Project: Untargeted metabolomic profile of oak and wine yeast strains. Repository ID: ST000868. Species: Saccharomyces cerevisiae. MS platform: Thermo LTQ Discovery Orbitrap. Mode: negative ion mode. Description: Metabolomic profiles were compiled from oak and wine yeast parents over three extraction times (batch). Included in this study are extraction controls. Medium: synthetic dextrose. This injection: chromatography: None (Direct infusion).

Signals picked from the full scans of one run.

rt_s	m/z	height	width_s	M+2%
11	59.014	1.5e5	13	-
11	224.948	1.1e5	10	-
11	311.169	8.9e4	8	-
11	163.837	8.3e4	5	-
11	310.011	4.3e4	8	-
11	253.217	4.1e4	7	-
11	163.752	4.0e4	5	-
11	496.045	3.6e4	5	-
11	655.413	2.6e5	4	-
11	655.708	1.5e5	5	-
11	655.847	1.3e5	3	-
11	655.739	1.0e5	9	-
11	163.886	9.8e4	4	-
11	272.056	8.4e4	5	-
11	131.035	4.9e4	15	-
11	72.852	3.9e4	6	-
11	75.009	3.5e4	3	-
12	194.937	5.6e5	6	-
12	232.893	3.0e5	8	-
12	314.979	2.0e5	13	-
12	78.959	1.3e5	12	-
12	234.878	1.2e5	9	-
12	655.954	7.2e4	3	-
12	116.072	4.1e4	10	-
12	233.883	3.9e4	6	-
12	130.088	3.6e4	6	-
12	81.648	3.4e4	4	-
12	506.726	3.4e4	4	-
12	277.023	5.0e5	6	-
12	655.667	3.6e5	3	-
12	655.477	3.3e5	5	-
12	134.916	1.6e5	13	-
12	495.042	1.6e5	11	-
12	270.839	1.1e5	7	-
12	143.035	1.1e5	15	-
12	206.937	8.1e4	11	-
12	404.044	6.2e4	8	-
12	163.939	5.8e4	8	-
12	406.763	5.2e4	9	-
12	88.041	5.2e4	9	-
12	321.235	2.7e4	6	-
12	143.046	2.1e4	4	-
12	326.609	2.2e5	3	-
12	254.958	8.6e4	7	-
12	326.622	6.0e4	13	-
13	655.038	2.9e5	3	-
13	72.781	5.5e4	12	-
13	163.720	3.9e4	3	-
13	654.870	3.0e5	2	-
13	654.811	2.8e5	3	-
13	654.900	2.7e5	2	-
13	654.965	1.9e5	4	-
13	163.748	1.1e5	2	-
13	163.736	7.9e4	3	-
13	163.779	7.9e4	2	-
13	654.710	7.8e4	7	-
13	72.776	7.3e4	2	-
13	72.766	6.0e4	2	-
13	785.332	4.9e4	15	-
13	195.571	4.9e4	3	-
13	163.703	4.2e4	6	-
14	654.783	1.1e5	3	-
14	168.991	1.1e5	7	-
14	163.731	6.3e4	6	-
14	216.919	5.7e4	12	-
14	397.075	5.1e4	8	-
14	654.528	5.1e4	4	-
14	72.820	3.2e4	4	-
14	73.030	3.2e4	3	-
14	179.056	4.8e5	15	-
14	96.970	4.6e5	9	-
14	277.033	4.0e5	8	-
14	145.062	2.8e5	14	-
14	146.046	2.8e5	7	-
14	71.014	2.4e5	15	-
14	450.902	1.7e5	6	-
14	131.083	1.6e5	17	-
14	174.089	1.5e5	11	-
14	325.125	1.2e5	5	-
14	59.050	8.2e4	3	-
14	132.030	8.2e4	6	-
14	352.935	7.9e4	8	-
14	163.795	7.8e4	13	-
14	163.865	7.5e4	18	-
14	163.877	6.4e4	4	-
14	72.819	5.8e4	14	-
14	354.152	4.9e4	5	-
14	376.944	4.5e4	10	-
15	655.114	2.6e5	4	-
15	419.576	3.6e4	4	-
15	655.186	3.1e5	3	-
15	270.849	3.1e4	5	-
15	224.957	2.9e4	5	-
15	319.925	2.8e4	4	-
16	655.796	2.6e5	5	-
16	232.902	5.3e4	6	-
16	699.739	4.8e4	4	-
16	163.971	4.3e4	9	-
16	485.931	4.1e4	4	-
16	72.878	3.9e4	6	-
16	163.825	3.4e4	2	-
16	655.221	3.8e5	2	-
16	72.797	7.0e4	7	-
16	184.002	6.1e4	7	-
16	293.179	3.7e4	10	-
16	87.259	2.9e4	8	-
17	359.119	2.7e5	5	-
17	367.105	1.7e5	12	-
17	163.815	1.1e5	5	-
17	194.947	9.3e4	7	-
17	72.804	7.9e4	9	-
17	158.970	7.6e4	11	-
17	244.893	4.8e4	6	-
17	308.795	4.7e4	6	-
17	656.073	3.5e4	4	-
17	655.652	3.5e5	4	-
17	156.991	1.3e5	5	-
17	217.012	8.3e4	8	-
17	173.105	7.8e4	14	-
17	314.988	6.6e4	7	-
17	272.828	5.9e4	11	-
17	83.014	4.9e4	15	-
17	366.109	4.4e4	7	-
17	206.947	3.9e4	4	-
18	655.819	3.4e5	2	-
18	656.111	1.0e5	5	-
18	163.898	9.3e4	3	-
18	163.916	8.5e4	5	-
18	163.896	7.6e4	15	-
18	163.963	7.3e4	4	-
18	163.884	4.9e4	4	-
18	190.883	3.2e4	12	-
18	170.970	2.4e4	4	-
18	655.388	3.4e5	7	-
18	654.928	2.6e5	2	-
18	654.663	5.3e4	3	-
18	72.781	4.0e4	5	-
18	72.764	2.7e4	14	-
19	655.436	3.9e5	6	-
19	163.852	1.0e5	2	-
19	72.836	7.7e4	6	-
19	195.571	5.6e4	3	-
19	655.170	5.0e5	5	-
19	654.996	3.6e5	2	-
19	654.965	3.4e5	2	-
19	655.131	3.2e5	2	-
19	163.792	8.4e4	4	-
19	163.773	8.1e4	7	-
19	163.753	7.8e4	5	-
19	72.793	6.1e4	15	-
19	73.030	4.3e4	9	-
19	256.854	2.7e4	3	-
20	655.692	3.1e5	3	-
20	163.888	9.1e4	7	-
20	163.880	8.4e4	7	-
20	81.647	2.6e4	2	-
20	655.727	2.8e5	3	-
20	163.872	8.5e4	11	-
20	238.859	5.3e4	10	-
21	655.318	3.5e5	9	-
21	655.276	3.0e5	4	-
21	655.063	1.0e5	4	-
21	163.824	7.9e4	2	-
21	154.916	5.3e4	13	-
21	326.561	3.8e4	5	-
21	119.108	2.7e4	5	-
21	326.611	1.9e5	2	-
21	163.921	8.4e4	3	-
21	485.942	4.8e4	6	-
22	655.681	3.4e5	10	-
22	655.745	2.6e5	5	-
22	157.064	1.6e5	13	-
22	198.905	1.3e5	9	-
22	159.007	1.3e5	14	-
22	236.861	2.5e5	8	-
22	326.598	2.2e5	11	-
22	656.006	1.5e5	6	-
22	163.919	9.9e4	9	-
22	656.034	8.6e4	4	-
22	160.949	8.3e4	10	-
22	163.977	7.7e4	3	-
22	72.867	7.5e4	2	-
22	195.566	7.1e4	37	-
22	163.924	7.0e4	4	-
22	163.932	6.4e4	13	-
22	72.845	5.3e4	3	-
22	272.838	5.0e4	8	-
22	72.863	4.6e4	5	-
22	699.758	2.9e4	3	-
22	72.897	2.6e4	3	-
23	655.916	2.6e5	3	-
23	115.017	1.3e5	14	-
23	220.887	9.5e4	10	-
23	163.911	9.4e4	4	-
23	163.951	8.3e4	4	-
23	336.817	7.8e4	4	-
23	163.940	7.3e4	7	-
23	116.960	6.4e4	17	-
23	785.324	4.9e4	9	-
23	138.942	2.7e4	9	-
23	655.303	4.7e5	4	-
23	163.856	7.8e4	4	-
23	211.060	5.1e4	8	-
24	655.439	3.1e5	4	-
24	72.818	5.7e4	11	-
24	655.155	1.5e5	8	-
24	326.576	1.4e5	5	-
24	163.826	9.3e4	3	-
24	72.852	7.2e4	17	-
24	163.947	5.5e4	6	-
24	196.963	5.5e4	13	-
24	321.243	3.5e4	4	-
24	72.890	3.3e4	5	-
25	326.588	1.9e5	6	-
25	59.050	1.8e5	10	-
25	655.079	1.6e5	4	-
25	163.821	6.5e4	6	-
25	72.798	6.5e4	3	-
25	72.812	6.1e4	4	-
25	72.802	5.1e4	6	-
25	654.972	1.7e5	4	-
25	655.018	1.3e5	1	-
25	163.791	6.9e4	4	-
25	72.778	2.5e4	6	-
26	655.513	2.7e5	4	-
26	655.470	2.6e5	5	-
26	72.848	6.0e4	8	-
26	72.885	4.5e4	6	-
26	655.666	3.4e5	9	-
26	182.931	4.9e4	5	-
26	72.796	4.5e4	6	-
26	72.791	3.6e4	6	-
26	321.230	2.7e4	4	-
26	655.543	4.2e5	8	-
26	656.045	1.0e5	3	-
26	163.973	8.1e4	6	-
26	72.876	7.6e4	7	-
26	72.871	5.6e4	4	-
26	72.857	5.4e4	7	-
26	196.333	4.4e4	24	-
26	326.646	4.2e4	4	-
27	655.786	1.6e5	3	-
27	163.962	1.1e5	4	-
27	163.958	9.2e4	2	-
27	72.872	7.4e4	3	-
27	72.868	5.6e4	3	-
27	195.556	2.7e4	8	-
27	94.981	2.6e4	4	-
27	655.254	2.1e5	3	-
27	163.915	7.6e4	12	-
27	163.852	6.4e4	3	-
27	163.779	6.1e4	5	-
27	72.851	5.4e4	2	-
27	163.829	5.4e4	4	-
28	163.846	1.0e5	4	-
28	72.819	6.0e4	3	-
28	72.847	5.6e4	12	-
28	419.567	3.3e4	6	-
28	81.651	2.2e4	3	-
29	163.856	1.1e5	3	-
29	654.910	7.9e4	2	-
29	72.823	7.7e4	4	-
29	654.841	4.2e4	4	-
29	180.989	3.9e4	13	-
29	73.030	3.8e4	10	-
29	655.417	3.6e5	1	-
29	655.183	2.8e5	6	-
29	654.999	1.4e5	2	-
29	163.804	4.9e4	3	-
30	656.016	3.9e5	3	-
30	656.125	1.7e5	4	-
30	164.023	9.3e4	4	-
30	163.951	7.4e4	7	-
30	72.897	5.5e4	5	-
30	72.880	4.8e4	6	-
30	171.139	4.8e4	8	-
30	72.864	4.7e4	10	-
30	164.010	4.3e4	4	-
30	72.883	4.3e4	10	-
30	656.191	1.9e5	3	-
30	163.996	1.2e5	3	-
30	163.956	8.9e4	3	-
30	72.869	8.3e4	4	-
30	163.967	7.1e4	4	-
30	163.981	6.8e4	4	-
30	72.894	6.6e4	2	-
30	163.975	6.5e4	5	-
30	72.886	6.5e4	10	-
30	72.887	5.3e4	4	-
30	72.907	3.7e4	2	-
31	326.613	1.7e5	2	-
31	163.943	9.3e4	6	-
31	163.936	7.1e4	7	-
31	72.863	7.0e4	4	-
31	163.924	6.4e4	3	-
31	163.911	5.7e4	4	-
31	164.002	5.7e4	5	-
31	656.473	4.6e4	4	-
31	655.821	4.5e5	4	-
31	655.628	2.5e5	3	-
31	163.947	9.8e4	2	-
31	72.866	7.9e4	5	-
31	72.854	6.7e4	5	-
31	72.859	5.3e4	8	-
31	72.860	5.0e4	7	-
31	699.739	4.5e4	8	-
32	72.840	7.6e4	21	-
32	163.939	7.0e4	5	-
32	72.856	6.1e4	3	-
32	163.917	5.8e4	9	-
32	72.861	4.6e4	9	-
32	655.552	3.8e5	6	-
32	163.889	9.6e4	1	-
32	72.837	6.7e4	2	-
32	72.846	5.1e4	9	-
33	163.879	1.1e5	8	-
33	163.899	9.0e4	3	-
33	163.874	8.4e4	5	-
33	655.502	3.3e5	4	-
33	163.863	9.5e4	4	-
33	72.842	9.1e4	3	-
33	72.831	6.8e4	4	-
33	159.030	5.2e4	29	-
34	163.848	8.3e4	10	-
34	163.843	7.7e4	2	-
34	72.843	4.8e4	7	-
34	654.955	2.5e5	5	-
34	72.803	6.7e4	3	-
34	81.648	2.2e4	6	-
35	655.379	6.2e5	3	-
35	655.477	3.7e5	4	-
35	163.831	1.0e5	6	-
35	163.854	9.8e4	6	-
35	163.828	6.3e4	4	-
35	72.823	5.5e4	7	-
35	485.921	4.9e4	5	-
35	699.729	3.9e4	4	-
35	337.205	3.2e4	7	-
36	655.018	3.8e5	6	-
36	655.102	3.5e5	3	-
36	655.052	2.8e5	7	-
36	163.792	1.0e5	4	-
36	654.692	1.0e5	4	-
36	163.778	5.9e4	5	-
36	72.789	5.2e4	5	-
36	72.782	4.0e4	6	-
36	163.740	3.8e4	3	-
37	654.873	1.9e5	5	-
37	326.609	1.4e5	3	-
37	163.736	1.2e5	2	-
37	654.742	1.1e5	6	-
37	72.774	8.1e4	4	-
37	654.709	8.1e4	6	-
37	163.745	7.7e4	1	-
37	72.769	5.4e4	4	-
37	163.727	5.2e4	4	-
37	72.761	4.7e4	4	-
37	72.791	4.3e4	6	-
37	72.776	3.9e4	4	-
37	655.296	4.3e5	4	-
37	163.818	8.1e4	6	-
37	72.794	5.0e4	5	-
38	654.977	1.3e5	5	-
38	72.798	7.3e4	5	-
38	163.781	7.0e4	7	-
38	655.493	3.6e5	1	-
38	419.559	3.0e4	3	-
38	656.245	2.8e4	3	-
39	72.795	5.8e4	10	-
39	72.867	5.3e4	2	-
39	163.961	5.2e4	6	-
39	72.856	4.4e4	5	-
40	655.615	2.6e5	3	-
40	163.867	8.7e4	9	-
40	72.844	5.7e4	5	-
40	326.580	1.5e5	4	-
40	655.969	1.2e5	1	-
40	163.936	1.2e5	3	-
40	72.889	2.7e4	4	-
41	115.077	4.1e4	3	-
41	655.701	2.5e5	5	-
41	655.939	2.2e5	2	-
41	72.858	4.1e4	5	-
41	93.035	2.9e4	4	-
41	655.464	3.3e5	3	-
41	655.783	2.4e5	6	-
41	163.791	5.7e4	4	-
41	72.853	5.2e4	4	-
41	143.108	4.7e4	21	-
42	72.864	4.9e4	3	-
42	119.108	3.6e4	4	-
42	326.614	6.7e4	5	-
43	72.787	4.1e4	2	-
43	655.010	3.7e5	2	-
43	654.874	2.2e5	2	-
